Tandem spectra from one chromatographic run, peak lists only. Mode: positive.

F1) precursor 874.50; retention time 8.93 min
  857.331 / 100
  858.333 / 48
  868.517 / 27
  872.534 / 21
  863.524 / 20
  859.334 / 18
  872.875 / 18
  869.511 / 18
  872.206 / 16
  871.524 / 16
  850.524 / 14
  850.033 / 14
  863.209 / 13
  692.255 / 13

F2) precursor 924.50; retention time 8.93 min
  915.564 / 100
  915.230 / 92
  910.228 / 73
  914.545 / 65
  914.897 / 63
  920.221 / 60
  904.554 / 60
  909.563 / 59
  909.901 / 54
  906.553 / 54
  905.551 / 54
  910.562 / 52
  900.542 / 49
  915.891 / 46

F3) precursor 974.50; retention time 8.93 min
  971.380 / 100
  972.385 / 80
  952.587 / 24
  952.265 / 22
  952.919 / 21
  951.938 / 18
  953.592 / 16
  957.577 / 14
  953.257 / 14
  957.257 / 13
  951.499 / 13
  965.552 / 12
  956.588 / 11
  946.586 / 11

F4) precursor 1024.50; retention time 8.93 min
  1018.605 / 100
  1019.595 / 52
  1016.594 / 40
  1002.601 / 39
  1009.293 / 35
  989.613 / 34
  1001.592 / 34
  989.285 / 33
  1020.619 / 30
  1011.616 / 30
  1011.947 / 26
  1011.335 / 26
  1009.583 / 24
  1012.267 / 24

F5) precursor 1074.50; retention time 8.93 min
  1062.627 / 100
  1067.593 / 86
  1063.531 / 66
  1063.277 / 64
  1063.776 / 56
  1068.571 / 48
  1064.027 / 42
  1063.641 / 39
  1069.587 / 33
  1071.444 / 30
  1064.293 / 25
  1063.016 / 23
  1070.466 / 20
  1064.648 / 19

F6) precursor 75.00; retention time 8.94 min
  59.050 / 100
  69.045 / 31
  53.004 / 14
  61.029 / 11
  61.039 / 11
  53.040 / 9
  72.081 / 6
  51.023 / 6
  55.053 / 5
  60.052 / 5
  58.067 / 5
  57.032 / 4
  60.080 / 4
  56.054 / 1

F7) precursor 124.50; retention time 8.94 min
  118.084 / 100
  58.064 / 58
  59.048 / 37
  73.064 / 24
  59.072 / 18
  114.088 / 15
  65.037 / 15
  77.039 / 13
  70.064 / 13
  122.092 / 12
  72.078 / 11
  81.068 / 11
  121.028 / 9
  91.053 / 9

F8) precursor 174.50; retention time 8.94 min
  149.022 / 100
  162.113 / 88
  162.056 / 49
  135.044 / 44
  70.065 / 42
  91.054 / 37
  170.094 / 35
  163.036 / 33
  105.070 / 32
  77.038 / 31
  84.081 / 31
  107.049 / 30
  146.065 / 29
  93.069 / 28

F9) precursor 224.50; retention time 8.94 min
  193.086 / 100
  205.159 / 84
  149.022 / 75
  179.069 / 66
  159.091 / 62
  188.068 / 52
  165.053 / 47
  219.055 / 36
  201.103 / 35
  220.183 / 28
  141.006 / 26
  130.067 / 25
  91.052 / 24
  132.081 / 23

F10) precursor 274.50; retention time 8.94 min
  149.024 / 100
  150.026 / 10
  239.095 / 7
  193.088 / 5
  205.087 / 5
  57.070 / 4
  179.071 / 4
  251.193 / 4
  121.029 / 3
  165.062 / 3
  260.187 / 3
  105.000 / 3
  270.274 / 2
  258.112 / 2

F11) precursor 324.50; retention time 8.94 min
  133.084 / 100
  89.058 / 80
  301.137 / 73
  318.197 / 56
  317.122 / 56
  321.135 / 52
  305.147 / 50
  314.125 / 40
  291.144 / 35
  256.109 / 33
  287.150 / 31
  177.114 / 31
  283.171 / 31
  309.179 / 30

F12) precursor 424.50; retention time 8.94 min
  412.748 / 100
  404.234 / 97
  133.085 / 79
  89.058 / 66
  413.250 / 60
  421.257 / 57
  404.734 / 52
  177.109 / 37
  405.234 / 32
  87.043 / 28
  185.117 / 21
  415.251 / 19
  401.197 / 18
  155.068 / 17

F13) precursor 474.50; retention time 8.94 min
  341.019 / 100
  445.117 / 96
  133.085 / 85
  429.088 / 76
  443.284 / 67
  453.206 / 55
  89.059 / 53
  459.282 / 49
  342.016 / 46
  147.065 / 46
  447.120 / 45
  177.111 / 45
  221.085 / 42
  446.122 / 40

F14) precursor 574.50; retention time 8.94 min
  133.084 / 100
  564.355 / 92
  561.268 / 84
  553.835 / 82
  562.343 / 64
  545.316 / 63
  542.284 / 56
  177.110 / 51
  89.058 / 47
  554.332 / 47
  551.288 / 46
  550.797 / 45
  567.320 / 43
  565.365 / 42

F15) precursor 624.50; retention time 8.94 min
  610.183 / 100
  608.381 / 87
  611.187 / 57
  604.366 / 53
  355.071 / 47
  611.306 / 41
  609.385 / 36
  613.346 / 35
  612.180 / 29
  605.358 / 28
  614.364 / 28
  606.356 / 28
  587.328 / 27
  613.187 / 27

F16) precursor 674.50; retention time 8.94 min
  663.270 / 100
  253.117 / 94
  120.079 / 90
  652.410 / 87
  663.768 / 83
  611.246 / 53
  610.748 / 46
  653.415 / 42
  664.268 / 40
  133.085 / 33
  669.305 / 26
  635.382 / 25
  657.362 / 22
  177.111 / 20

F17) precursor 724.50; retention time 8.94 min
  717.371 / 100
  718.375 / 34
  719.385 / 25
  701.396 / 15
  713.336 / 12
  720.401 / 8
  702.405 / 8
  133.086 / 7
  714.444 / 5
  177.112 / 5
  714.339 / 5
  710.435 / 4
  715.333 / 3
  703.420 / 3

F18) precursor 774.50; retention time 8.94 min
  761.395 / 100
  762.399 / 36
  763.404 / 25
  757.366 / 22
  764.418 / 9
  758.369 / 9
  759.368 / 5
  765.449 / 4
  766.469 / 3
  769.975 / 2
  770.473 / 2
  770.228 / 2
  752.471 / 2
  761.810 / 2

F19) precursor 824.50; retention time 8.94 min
  801.388 / 100
  802.389 / 45
  807.457 / 24
  803.390 / 21
  808.467 / 15
  804.385 / 9
  809.476 / 5
  821.505 / 5
  803.172 / 4
  816.490 / 4
  133.083 / 4
  819.497 / 3
  804.156 / 3
  810.472 / 3

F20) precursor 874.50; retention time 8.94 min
  857.332 / 100
  858.329 / 52
  872.519 / 30
  868.511 / 25
  869.512 / 24
  852.513 / 24
  863.523 / 22
  872.875 / 19
  859.332 / 18
  858.528 / 16
  850.526 / 15
  866.518 / 15
  853.512 / 15
  862.869 / 15

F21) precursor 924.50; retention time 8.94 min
  915.230 / 100
  915.558 / 93
  909.558 / 89
  915.900 / 79
  905.554 / 71
  919.563 / 70
  909.894 / 64
  910.560 / 64
  914.904 / 63
  910.217 / 61
  911.539 / 54
  920.234 / 51
  907.458 / 51
  922.887 / 50

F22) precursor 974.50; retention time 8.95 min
  971.380 / 100
  972.371 / 90
  952.585 / 25
  952.255 / 24
  952.928 / 19
  951.926 / 18
  957.567 / 16
  958.572 / 15
  951.482 / 14
  951.576 / 12
  955.577 / 12
  959.573 / 11
  956.924 / 11
  954.260 / 10

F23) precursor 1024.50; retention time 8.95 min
  1018.592 / 100
  1019.599 / 58
  1009.319 / 40
  1001.583 / 31
  1011.308 / 28
  1009.506 / 27
  1002.598 / 25
  1010.311 / 25
  1005.571 / 23
  1010.595 / 22
  1020.612 / 22
  1021.588 / 22
  1004.596 / 21
  1016.400 / 21

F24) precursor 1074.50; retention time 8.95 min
  1067.570 / 100
  1062.623 / 100
  1063.531 / 66
  1071.427 / 62
  1068.576 / 50
  1063.271 / 41
  1064.019 / 40
  1069.575 / 37
  1063.769 / 35
  1063.633 / 35
  1063.027 / 31
  1064.629 / 27
  1072.415 / 23
  1054.600 / 20

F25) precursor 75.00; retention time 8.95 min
  59.050 / 100
  53.003 / 13
  69.046 / 12
  55.055 / 12
  61.034 / 9
  51.021 / 7
  53.038 / 7
  56.050 / 6
  60.047 / 6
  60.083 / 5
  71.066 / 5
  58.029 / 4
  65.043 / 3
  70.064 / 3

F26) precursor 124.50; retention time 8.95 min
  118.085 / 100
  58.064 / 73
  73.063 / 37
  59.048 / 36
  65.037 / 24
  70.063 / 19
  59.071 / 19
  121.026 / 18
  77.038 / 14
  91.052 / 14
  79.054 / 14
  117.081 / 14
  122.098 / 13
  57.068 / 12

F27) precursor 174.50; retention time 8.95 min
  162.113 / 100
  149.023 / 89
  162.057 / 82
  91.055 / 81
  135.045 / 71
  170.098 / 51
  135.107 / 49
  117.065 / 48
  73.065 / 46
  158.097 / 45
  163.123 / 42
  163.042 / 41
  134.061 / 40
  84.082 / 38

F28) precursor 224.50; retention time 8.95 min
  149.025 / 100
  193.088 / 80
  205.159 / 77
  159.093 / 63
  188.073 / 61
  179.071 / 59
  165.057 / 52
  201.104 / 45
  146.062 / 43
  130.065 / 38
  159.067 / 38
  219.056 / 36
  141.008 / 34
  217.105 / 30

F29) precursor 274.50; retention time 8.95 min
  149.024 / 100
  150.027 / 18
  239.091 / 9
  205.091 / 8
  121.028 / 4
  259.119 / 4
  258.112 / 4
  269.094 / 4
  105.001 / 4
  257.162 / 3
  253.145 / 3
  179.072 / 3
  193.085 / 3
  252.189 / 3

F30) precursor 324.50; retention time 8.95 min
  133.087 / 100
  89.059 / 99
  301.144 / 91
  177.114 / 81
  321.130 / 63
  305.158 / 57
  314.144 / 44
  318.201 / 43
  205.090 / 41
  283.176 / 37
  187.100 / 34
  173.108 / 34
  307.198 / 34
  317.124 / 33

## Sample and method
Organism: Homo sapiens
MS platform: TripleTOF 5600+
Run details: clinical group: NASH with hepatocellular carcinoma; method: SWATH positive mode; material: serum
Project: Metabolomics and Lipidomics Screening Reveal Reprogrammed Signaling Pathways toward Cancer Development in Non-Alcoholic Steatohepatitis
